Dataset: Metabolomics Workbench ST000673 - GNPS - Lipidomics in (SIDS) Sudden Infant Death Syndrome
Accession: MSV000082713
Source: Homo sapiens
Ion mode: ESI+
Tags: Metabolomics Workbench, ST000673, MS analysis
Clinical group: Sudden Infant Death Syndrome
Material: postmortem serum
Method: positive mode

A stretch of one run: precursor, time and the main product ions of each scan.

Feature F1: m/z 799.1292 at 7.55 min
#m/z (Th)  Relative
184.073  1000
788.615  838
789.620  333
790.620  185
786.598  165
787.601  121
751.525  110
787.656  105
185.077  87
786.651  78
791.626  73
627.533  70
752.521  47

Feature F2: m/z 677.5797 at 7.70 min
#m/z (Th)  Relative
677.578  1000
617.182  220
59.063  139
579.531  108
184.074  16
616.161  13
600.503  13
263.241  11
379.282  10

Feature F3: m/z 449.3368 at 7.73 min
#m/z (Th)  Relative
449.340  1000
59.064  593
419.309  398
262.257  37
419.826  30
162.943  26

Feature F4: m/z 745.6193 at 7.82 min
#m/z (Th)  Relative
745.612  1000
604.603  669
586.588  168
727.602  78
184.073  58
684.563  36
264.269  27

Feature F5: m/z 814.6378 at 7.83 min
#m/z (Th)  Relative
184.073  1000
185.076  344
796.677  148
812.078  55
125.000  52

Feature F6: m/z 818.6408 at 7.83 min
#m/z (Th)  Relative
818.650  1000
760.585  529
184.073  157
814.686  38
186.077  26
633.582  24

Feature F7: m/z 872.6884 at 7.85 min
#m/z (Th)  Relative
814.685  1000
184.073  210
813.685  58

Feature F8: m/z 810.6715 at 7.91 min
#m/z (Th)  Relative
751.582  1000
792.671  671
627.589  505
184.073  370
630.619  324
264.270  153
750.581  112
612.608  102
626.587  82
648.629  48

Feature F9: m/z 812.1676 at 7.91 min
#m/z (Th)  Relative
809.650  1000
184.073  912
810.657  712
787.666  637
788.676  589
812.166  311
776.596  178
750.579  168
751.581  144
777.598  138
793.677  125
626.592  103
652.589  68
653.608  68
794.688  60
752.600  46
810.585  45
789.656  45
185.077  44
788.612  44
632.615  43

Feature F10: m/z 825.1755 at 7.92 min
#m/z (Th)  Relative
813.683  1000
814.691  982
184.074  913
776.592  294
777.596  291
825.173  217
652.604  165
653.605  116
185.077  63
766.557  50
819.631  44

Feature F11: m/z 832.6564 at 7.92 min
#m/z (Th)  Relative
832.661  1000
774.635  586
184.073  137
472.358  79
361.273  54
803.130  41
773.495  38
691.605  35
788.669  33
829.960  31
630.611  29
649.522  29

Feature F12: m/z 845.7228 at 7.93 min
#m/z (Th)  Relative
787.668  1000
845.719  217
184.073  183

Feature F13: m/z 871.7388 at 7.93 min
#m/z (Th)  Relative
813.684  1000
184.073  171
871.735  137

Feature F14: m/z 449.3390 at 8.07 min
#m/z (Th)  Relative
449.336  1000
59.064  494
419.334  81
59.075  65
366.205  32
428.830  23

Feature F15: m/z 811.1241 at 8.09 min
#m/z (Th)  Relative
184.074  1000
751.581  655
752.587  479
627.581  454
628.592  279
786.597  141
808.574  90
652.608  79
787.654  75
626.589  67
750.591  67
752.522  63
808.603  58
627.524  57
750.560  56
751.506  50
786.575  46
784.593  46
752.552  45
806.554  45
809.579  40

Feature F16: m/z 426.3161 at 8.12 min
#m/z (Th)  Relative
426.321  1000
417.310  171
162.949  120
417.320  73
262.255  71
222.025  47
264.272  45
409.285  40
391.335  32
243.144  25
239.155  25
411.308  24
222.009  24
380.154  23
184.074  22
241.151  19
239.140  12
86.096  11
308.205  7

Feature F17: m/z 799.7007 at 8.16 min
#m/z (Th)  Relative
184.073  1000
781.668  611
619.622  225
264.266  62
265.273  45

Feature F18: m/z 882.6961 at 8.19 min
#m/z (Th)  Relative
824.650  1000
882.693  363
184.073  107

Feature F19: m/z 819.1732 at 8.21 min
#m/z (Th)  Relative
801.683  1000
813.691  952
802.693  883
184.073  873
814.688  670
819.173  581
776.596  277
765.602  267
652.610  224
185.080  180
777.610  165
777.582  144
760.601  138
764.583  124
764.610  113
761.610  108
761.581  99
810.648  97
816.656  86
640.628  86
653.600  82
640.589  81
815.693  75
186.078  61
815.675  54
814.612  54
641.608  48
800.681  43

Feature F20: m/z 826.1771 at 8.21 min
#m/z (Th)  Relative
184.073  1000
642.610  243
826.165  195
766.597  191
823.661  191
813.687  188
765.591  116
185.076  80
801.690  78
779.594  73
641.614  73
767.595  69
652.617  67
816.706  67
764.601  58
643.602  50
640.616  50
814.705  49
815.698  45
824.663  44
816.628  41

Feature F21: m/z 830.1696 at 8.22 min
#m/z (Th)  Relative
823.664  1000
824.670  942
811.690  797
830.176  465
184.073  354
649.637  318
776.589  308
764.602  292
812.697  240
652.599  227
777.601  216
765.590  199
631.626  146
264.271  146
631.598  143
632.630  136
265.273  133
640.584  112
650.641  106
640.603  93
653.614  88
823.710  84
801.697  83
641.594  74
827.163  70
809.668  56
802.695  56
652.566  50

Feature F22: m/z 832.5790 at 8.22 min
#m/z (Th)  Relative
385.275  1000
448.354  539
184.073  293
691.602  270
774.634  216
773.509  153
649.517  120
363.363  66
814.609  60
797.682  54
350.378  51
797.647  47

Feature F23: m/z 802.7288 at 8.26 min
#m/z (Th)  Relative
184.072  1000
185.075  346
784.677  143
800.116  56

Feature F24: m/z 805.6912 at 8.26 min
#m/z (Th)  Relative
805.692  1000
184.073  139
801.694  75
787.667  53
186.078  49
185.077  43
802.679  22
764.599  18
747.615  17
786.597  16
787.700  13
746.476  12
787.603  11
622.506  11
626.586  11
622.475  11
640.604  10
750.523  10
187.080  10
124.995  8
750.590  7
802.723  7
745.483  6

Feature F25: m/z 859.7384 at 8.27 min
#m/z (Th)  Relative
801.684  1000
859.733  219
184.073  173

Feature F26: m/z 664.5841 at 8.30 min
#m/z (Th)  Relative
646.611  1000
664.579  719
629.544  604
628.603  244
647.550  223
262.251  218
341.307  184
363.289  104
616.602  59
608.392  51
369.351  47

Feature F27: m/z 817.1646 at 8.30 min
#m/z (Th)  Relative
184.073  1000
809.648  193
810.660  193
759.570  162
810.610  142
185.076  124
817.158  107
758.573  68
764.587  65
751.587  54
750.570  50
640.595  48
186.077  42
641.602  41

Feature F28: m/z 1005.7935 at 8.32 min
#m/z (Th)  Relative
988.773  1000
282.279  348
308.295  241
609.525  164
583.507  136
748.525  102
280.265  99
970.774  67
823.671  55
646.654  50
611.536  45
330.281  44

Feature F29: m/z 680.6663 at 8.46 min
#m/z (Th)  Relative
680.664  1000
663.453  163
59.063  134
383.316  67
381.299  55
607.387  51
463.379  41
551.329  39
519.445  38
407.316  31
575.500  27
495.264  24
439.378  20
603.548  19
604.605  17
369.354  16
603.530  15
379.284  13
604.582  12
547.477  11
435.346  11
491.405  11
439.199  10
622.611  9
263.232  8
521.450  7
264.270  7

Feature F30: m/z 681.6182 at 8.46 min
#m/z (Th)  Relative
664.455  1000
59.064  565
604.601  261
608.395  196
464.382  184
384.318  158
496.269  158
382.303  150
552.325  125
383.314  122
463.379  117
369.350  101
605.602  90
520.440  78
236.238  73
664.581  73
370.347  71
604.530  69
436.355  67
576.499  65
408.321  64
264.265  63
548.470  61
379.286  53
604.559  50
440.375  49
295.229  47
622.606  45

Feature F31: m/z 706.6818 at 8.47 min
#m/z (Th)  Relative
706.678  1000
517.420  145
411.348  141
489.396  112
59.064  104
184.074  37
261.220  28
689.572  24
370.353  22
630.630  21
605.601  18
409.331  16
630.605  16
647.556  15
671.559  14
369.360  14
704.441  13
629.533  12
519.457  11
264.266  10
545.459  10
648.619  10
371.352  9
435.338  8
301.221  8
671.627  7
587.610  7
317.250  6

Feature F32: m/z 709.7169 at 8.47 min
#m/z (Th)  Relative
709.718  1000
88.114  244
604.602  175
622.612  52
692.511  50
236.234  42
586.585  22
254.245  19
59.062  19
622.641  18
674.647  14
519.429  12
413.357  11
412.350  11

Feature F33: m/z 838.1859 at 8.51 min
#m/z (Th)  Relative
778.607  1000
779.610  781
654.614  681
655.618  322
838.179  203

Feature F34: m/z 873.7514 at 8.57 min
#m/z (Th)  Relative
815.699  1000
873.746  189
184.073  160

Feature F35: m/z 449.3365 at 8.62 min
#m/z (Th)  Relative
449.338  1000
59.063  503
419.340  110
410.328  106
428.835  85
428.335  43
428.315  26

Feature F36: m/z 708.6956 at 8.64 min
#m/z (Th)  Relative
708.694  1000
59.063  115
369.343  104
386.352  103
387.353  66
368.338  60
593.570  58
607.615  55
491.398  52
645.628  46
673.686  35
691.473  30
691.505  27
184.074  26
385.333  25
523.467  25
385.354  20
593.511  20
691.589  18
650.631  17
691.686  16
381.339  16
673.646  16
367.349  16
632.638  15
387.333  13
387.367  12
370.354  12

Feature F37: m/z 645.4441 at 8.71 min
#m/z (Th)  Relative
645.442  1000
460.284  33
459.283  25
401.227  25
369.349  23
628.476  22
345.167  21
133.091  18
459.268  14
439.269  12
460.301  10
367.342  8
589.386  6
89.062  6
415.263  5
589.356  5
177.109  5

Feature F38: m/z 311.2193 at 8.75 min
#m/z (Th)  Relative
293.215  1000
294.214  589
211.131  181
311.220  165
294.189  161
161.088  158
151.110  153
184.097  127
168.113  121
67.057  102
224.127  93
223.126  93
210.156  90
210.171  90
203.112  89
88.118  88
59.055  72
276.208  52
224.181  47
210.129  45
196.144  44

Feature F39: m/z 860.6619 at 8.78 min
#m/z (Th)  Relative
860.653  1000
802.676  177
825.687  158
385.274  116
476.393  97
719.636  61
184.071  58
843.713  55
758.578  48
839.716  46
599.517  42
820.717  41
801.669  36
800.544  36
800.635  36
601.529  35
759.596  35
824.632  32
765.514  31
757.564  30
801.529  29
840.728  23
837.698  23
759.570  21
615.498  20
589.478  19
391.392  19
854.695  18

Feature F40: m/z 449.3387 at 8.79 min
#m/z (Th)  Relative
449.339  1000
59.064  681
428.834  151
399.304  35

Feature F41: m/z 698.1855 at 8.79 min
#m/z (Th)  Relative
638.155  1000
369.350  938
698.178  496
594.169  193
681.583  141
656.173  99
521.139  90
370.346  58
663.585  54

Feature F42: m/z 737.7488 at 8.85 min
#m/z (Th)  Relative
737.751  1000
88.114  364
632.634  344
650.646  144
264.269  59
614.623  28

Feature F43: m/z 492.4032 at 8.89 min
#m/z (Th)  Relative
102.128  1000
492.407  760
475.303  424
419.230  281
363.172  216
307.108  116
251.047  100
60.084  47

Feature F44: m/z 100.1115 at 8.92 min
#m/z (Th)  Relative
55.057  1000
100.114  854
83.089  747
58.069  111
59.062  84

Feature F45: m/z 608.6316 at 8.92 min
#m/z (Th)  Relative
608.630  1000
590.624  244
268.298  179
340.357  72
591.603  57
286.311  39
573.604  15
591.570  10

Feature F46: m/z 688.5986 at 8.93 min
#m/z (Th)  Relative
688.594  1000
503.315  128
177.115  29
133.087  27
671.474  24
671.505  24
503.283  22
432.348  13
353.201  11
397.227  9
221.140  9
369.345  7
221.152  7
89.066  6

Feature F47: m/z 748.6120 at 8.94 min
#m/z (Th)  Relative
748.620  1000
184.073  101
432.353  69
739.574  25
369.356  18
607.530  14
88.113  14
731.570  12
385.273  11
730.728  9
607.501  8
369.375  7
739.601  6
99.095  6

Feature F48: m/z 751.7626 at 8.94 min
#m/z (Th)  Relative
751.762  1000
634.643  671
710.383  459
102.129  368
652.649  294
88.115  217
632.636  153
650.642  95
633.634  82
633.653  72
614.618  68
711.377  61
734.662  54
616.620  53
709.376  46
265.271  45
660.632  44
264.271  37
634.681  36
632.609  36
710.415  34
59.064  34
651.652  33
118.127  32
101.108  31
639.495  28

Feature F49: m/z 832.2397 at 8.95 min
#m/z (Th)  Relative
832.236  1000
355.070  199
281.051  74
184.073  63
503.111  55
429.088  34
415.044  32
221.085  30
773.495  27
649.514  26
341.020  23
825.668  23
266.999  22
577.129  19
815.213  19
759.586  17
185.076  15
824.654  12
691.659  12
369.121  10
766.577  9
369.344  9

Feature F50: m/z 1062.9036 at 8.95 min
#m/z (Th)  Relative
672.623  1000
1045.843  726
308.298  399
1045.879  261
1062.905  222
640.569  201
1045.808  181
665.618  178
838.672  178
310.311  162
413.270  141
309.304  122
184.074  111
808.600  87
782.551  64
777.560  64
666.585  59
640.538  58
639.567  58
837.698  44
749.518  42

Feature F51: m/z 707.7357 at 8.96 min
#m/z (Th)  Relative
707.739  1000
634.652  464
74.099  156
690.715  86
184.071  67
690.585  58
368.337  52
616.644  52
367.326  43
386.339  34
667.239  32
648.158  28
266.284  28
690.760  26
59.064  23
370.355  21
